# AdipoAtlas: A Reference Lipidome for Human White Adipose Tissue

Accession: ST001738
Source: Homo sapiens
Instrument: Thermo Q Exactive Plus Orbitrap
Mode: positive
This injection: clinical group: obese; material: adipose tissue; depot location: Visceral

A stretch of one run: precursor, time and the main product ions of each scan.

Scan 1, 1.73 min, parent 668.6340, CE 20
89.061;65 / 158.938;53 / 199.134;100 / 336.862;63 / 396.047;63 / 409.334;75

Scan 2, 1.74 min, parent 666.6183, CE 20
57.035;13 / 59.050;100 / 101.097;13 / 115.076;10 / 117.091;66 / 133.087;16
141.842;10 / 149.109;10 / 175.134;34 / 205.107;11 / 233.175;17 / 322.081;12

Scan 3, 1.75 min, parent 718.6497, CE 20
89.061;65 / 90.900;41 / 105.991;38 / 120.040;38 / 133.086;100 / 177.112;50
198.913;37 / 234.945;50 / 432.345;44 / 505.401;42 / 532.142;48 / 592.938;41

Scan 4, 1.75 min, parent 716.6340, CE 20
59.050;23 / 71.097;38 / 71.101;100 / 71.104;18 / 89.061;24 / 101.060;55
117.092;23 / 133.086;31 / 134.136;7 / 177.112;14 / 178.994;7 / 179.788;7
197.798;8 / 338.972;8 / 444.995;9 / 564.246;9

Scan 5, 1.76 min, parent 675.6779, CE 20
59.050;89 / 64.912;27 / 89.060;53 / 117.091;100 / 118.095;32 / 133.086;46
175.133;29 / 323.186;41 / 347.666;37 / 434.189;35 / 461.445;27 / 490.255;56
528.306;81

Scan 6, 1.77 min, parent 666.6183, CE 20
57.035;11 / 59.050;100 / 87.045;12 / 89.061;9 / 115.075;12 / 117.091;68
132.922;8 / 159.111;7 / 175.133;34 / 215.099;9 / 233.175;17 / 279.733;8
318.825;7 / 380.354;8

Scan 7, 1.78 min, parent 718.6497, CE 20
62.027;47 / 89.060;93 / 95.070;46 / 125.087;47 / 133.086;100 / 163.044;49
177.112;79 / 214.795;51 / 227.199;51 / 267.798;48 / 267.969;51 / 472.046;58

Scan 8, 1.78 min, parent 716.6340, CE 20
59.050;63 / 89.060;77 / 101.060;100 / 117.092;36 / 122.928;17 / 133.086;97
156.076;18 / 177.113;31 / 231.161;17 / 682.421;19

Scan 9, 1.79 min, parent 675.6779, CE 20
59.050;100 / 60.076;24 / 89.061;30 / 117.091;96 / 129.087;24 / 133.086;38
175.133;37 / 250.833;28 / 255.965;27 / 267.124;30 / 271.999;25 / 295.120;28
323.186;36 / 324.187;43 / 368.944;30 / 416.180;45 / 434.190;31 / 472.240;48
489.250;29 / 528.306;74

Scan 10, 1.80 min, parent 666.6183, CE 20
59.050;100 / 89.060;9 / 109.151;9 / 115.076;9 / 117.092;72 / 175.133;33
233.175;19 / 237.851;8 / 255.234;13 / 590.442;10 / 662.563;9

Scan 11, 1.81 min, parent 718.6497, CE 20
61.976;60 / 89.060;100 / 185.795;53 / 260.983;59 / 281.273;57 / 599.715;60

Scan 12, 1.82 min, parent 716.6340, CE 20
59.050;46 / 87.045;20 / 89.060;67 / 101.060;87 / 117.091;28 / 133.086;100
141.092;17 / 175.133;20 / 177.112;32 / 257.974;14 / 463.843;14 / 503.310;16
